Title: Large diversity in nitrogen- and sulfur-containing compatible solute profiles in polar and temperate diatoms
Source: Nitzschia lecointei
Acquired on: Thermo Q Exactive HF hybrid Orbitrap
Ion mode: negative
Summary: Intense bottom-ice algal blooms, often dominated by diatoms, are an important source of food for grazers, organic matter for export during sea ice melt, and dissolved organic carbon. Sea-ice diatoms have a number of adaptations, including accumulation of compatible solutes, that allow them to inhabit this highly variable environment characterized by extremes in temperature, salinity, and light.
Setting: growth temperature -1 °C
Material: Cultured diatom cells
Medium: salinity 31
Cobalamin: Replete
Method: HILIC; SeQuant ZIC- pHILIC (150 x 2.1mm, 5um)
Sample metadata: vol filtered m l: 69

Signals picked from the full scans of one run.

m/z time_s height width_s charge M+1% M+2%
214.071 662 2.0e6 713 - - -
116.928 662 1.3e6 53 - - -
61.001 662 9.7e5 6 - - -
88.039 663 8.3e5 11 - - -
60.983 665 1.1e6 16 - - -
83.024 669 1.3e6 10 - - -
131.045 672 1.4e6 19 - - -
319.027 677 1.4e6 12 - - -
167.043 677 1.2e6 16 - - -
145.061 678 1.8e7 16 1 6 -
313.113 678 1.1e6 12 1 13 -
127.050 678 1.5e6 18 1 6 -
241.012 680 1.7e6 10 - - -
60.983 683 1.3e6 24 - - -
65.013 686 1.1e6 4 - - -
61.001 689 1.2e6 18 - - -
226.049 690 7.0e5 13 - - -
171.006 691 1.5e7 12 - - -
106.040 691 9.2e6 4 1 4 -
197.022 691 4.1e6 12 1 6 -
107.035 691 2.7e6 4 - - -
109.040 691 2.0e6 4 - - -
83.024 691 1.9e6 4 - - -
145.051 691 1.1e6 4 - - -
65.013 691 7.7e5 4 - - -
318.096 692 1.1e7 12 1 10 2
256.096 692 4.6e6 11 1 8 -
76.969 693 1.5e6 67 - - -
78.958 693 1.3e6 11 - - -
104.034 694 1.8e6 7 - - -
164.071 694 8.8e5 11 - - -
60.983 695 1.1e6 7 - - -
346.056 698 9.4e5 18 1 15 -
351.042 699 1.6e6 18 - - -
403.149 700 8.6e5 9 1 16 -
107.035 702 2.4e6 7 - - -
132.056 702 1.5e6 7 - - -
61.001 702 1.3e6 20 - - -
145.051 703 7.8e5 12 - - -
60.983 703 1.4e6 12 - - -
91.029 703 9.9e5 8 - - -
168.027 703 8.4e5 17 - - -
65.013 704 6.9e5 7 - - -
146.045 705 5.0e7 14 1 5 -
317.055 705 1.1e7 11 1 10 5
128.034 705 8.0e6 14 1 6 -
102.055 705 6.9e6 13 1 5 -
500.203 707 4.0e6 8 1 7 -
343.995 707 1.4e6 10 1 16 -
315.082 707 1.2e6 12 1 15 -
164.011 707 1.1e6 9 2 13 -
353.150 708 4.5e6 13 - - -
329.031 708 2.0e6 13 1 14 -
60.983 712 1.1e6 4 - - -
486.187 713 1.2e6 8 - - -
214.048 714 4.2e6 12 1 4 -
61.001 715 1.2e6 10 - - -
88.039 716 2.7e6 18 - - -
132.029 718 2.7e7 15 1 4 -
287.050 720 1.2e6 12 1 8 -
106.040 723 7.0e6 5 1 6 -
107.035 723 2.5e6 5 - - -
132.056 723 1.5e6 5 - - -
145.051 723 9.8e5 5 - - -
65.013 723 9.8e5 5 - - -
68.013 723 7.0e5 4 - - -
92.024 723 6.8e5 6 - - -
121.051 724 7.0e5 5 - - -
121.043 726 8.0e6 10 1 5 -
171.015 726 2.0e6 12 - - -
147.029 726 1.3e6 20 - - -
77.053 726 6.9e5 9 - - -
145.013 727 5.8e6 10 1 5 -
167.997 727 4.4e6 11 - - -
117.018 727 2.6e6 10 1 5 -
101.023 727 2.1e6 11 1 10 -
61.000 727 1.3e6 24 - - -
60.983 728 1.2e6 13 - - -
175.061 733 6.9e5 12 - - -
193.071 734 5.7e6 14 1 10 -
61.000 734 1.3e6 23 - - -
61.002 736 9.6e5 8 - - -
116.928 736 9.2e5 41 - - -
107.035 739 2.4e6 8 - - -
120.056 739 9.1e5 4 - - -
130.040 739 7.5e5 4 - - -
105.045 739 6.8e5 9 - - -
323.029 744 9.2e5 13 - - -
60.983 745 1.3e6 13 - - -
121.029 748 7.6e5 13 - - -
165.019 749 3.5e6 11 1 8 -
107.035 749 1.9e6 7 - - -
65.013 749 1.3e6 4 - - -
92.024 749 7.0e5 7 - - -
172.957 750 1.3e6 41 - - -
131.035 750 6.7e5 9 - - -
60.983 754 1.2e6 12 - - -
353.150 757 5.7e6 13 - - -
352.146 757 8.2e5 12 - - -
133.013 761 8.4e6 14 1 5 -
65.013 763 8.0e5 8 - - -
60.983 767 1.2e6 9 - - -
76.969 768 9.0e5 46 - - -
96.959 768 8.7e5 71 - - -
61.001 769 1.3e6 5 - - -
333.060 770 1.5e6 10 1 15 -
437.128 772 8.1e5 16 1 28 -
60.983 773 1.2e6 11 - - -
478.142 774 7.6e5 13 1 23 -
415.146 775 1.4e7 12 1 18 4
145.051 778 1.1e6 5 - - -
106.040 779 9.1e6 8 1 6 -
83.024 779 2.4e6 4 - - -
109.040 779 2.4e6 5 1 6 -
65.013 779 1.8e6 4 - - -
91.029 779 1.4e6 5 - - -
61.001 779 1.3e6 9 - - -
92.024 779 9.5e5 4 - - -
136.051 779 8.9e5 4 - - -
68.013 779 8.4e5 4 - - -
148.051 779 7.1e5 5 - - -
163.062 779 7.1e5 4 - - -
82.029 779 7.1e5 4 - - -
122.035 779 6.9e5 4 - - -
60.983 781 1.3e6 7 - - -
179.056 783 8.5e5 20 - - -
60.983 784 1.3e6 15 - - -
90.970 787 9.4e5 94 - - -
106.040 788 8.8e6 4 1 4 -
107.035 788 3.1e6 4 - - -
131.035 788 1.0e6 4 - - -
130.040 788 9.6e5 4 - - -
120.056 788 9.0e5 4 - - -
105.045 788 8.9e5 4 - - -
118.040 788 8.7e5 4 - - -
90.009 788 7.1e5 3 - - -
148.051 788 6.8e5 4 - - -
171.991 789 1.9e6 11 - - -
96.959 789 1.5e6 17 - - -
60.983 792 1.2e6 5 - - -
301.163 795 1.6e7 13 1 12 -
60.982 795 7.9e5 4 - - -
323.145 795 7.2e5 14 - - -
60.983 798 1.1e6 6 - - -
259.142 798 8.3e5 9 - - -
83.024 799 1.9e6 8 - - -
109.040 799 1.8e6 15 - - -
91.029 799 1.1e6 11 - - -
145.051 799 1.0e6 9 - - -
65.013 799 6.8e5 8 - - -
149.008 801 1.3e6 7 - - -
116.928 801 9.5e5 22 - - -
107.035 802 2.1e6 17 - - -
132.056 802 1.1e6 23 - - -
60.983 804 1.1e6 6 - - -
61.001 808 1.2e6 30 - - -
140.976 811 1.2e7 8 - - -
95.983 811 7.4e6 8 - - -
275.089 812 1.7e6 8 1 12 -
60.983 812 1.3e6 13 - - -
259.023 814 7.6e5 7 - - -
60.983 815 1.4e6 10 - - -
118.941 816 1.3e6 120 - - -
60.992 818 7.1e8 715 1 0 -
83.024 821 2.1e6 8 - - -
176.997 821 1.4e6 13 - - -
65.013 821 1.3e6 10 - - -
68.013 821 9.4e5 13 - - -
194.927 822 2.3e8 15 1 0 9
195.927 822 3.7e6 14 - - -
174.937 822 1.4e6 33 - - -
330.842 822 1.2e6 16 - - -
292.895 822 9.0e5 13 - - -
96.713 822 8.6e5 17 - - -
97.206 822 8.4e5 17 - - -
96.959 823 1.4e9 16 1 0 4
97.958 823 1.1e7 16 - - -
79.956 823 6.2e6 17 - - -
216.909 823 3.3e6 36 - - -
176.916 823 2.6e6 14 - - -
60.983 830 1.3e6 19 - - -
106.040 831 1.0e7 5 1 7 -
107.035 831 3.3e6 5 - - -
83.024 831 3.1e6 4 - - -
109.040 831 2.8e6 4 - - -
91.029 831 1.8e6 4 - - -
145.051 831 1.6e6 6 - - -
92.024 831 1.2e6 5 - - -
68.013 831 1.2e6 3 - - -
81.045 831 9.2e5 6 - - -
130.040 831 8.9e5 4 - - -
148.051 831 8.2e5 4 - - -
236.884 831 7.7e5 26 - - -
163.062 831 7.1e5 6 - - -
131.035 831 6.8e5 9 - - -
134.035 831 6.8e5 6 - - -
61.000 833 1.2e6 27 - - -
61.995 838 1.0e7 715 - - -
62.996 843 8.2e6 715 - - -
88.987 848 6.3e6 24 - - -
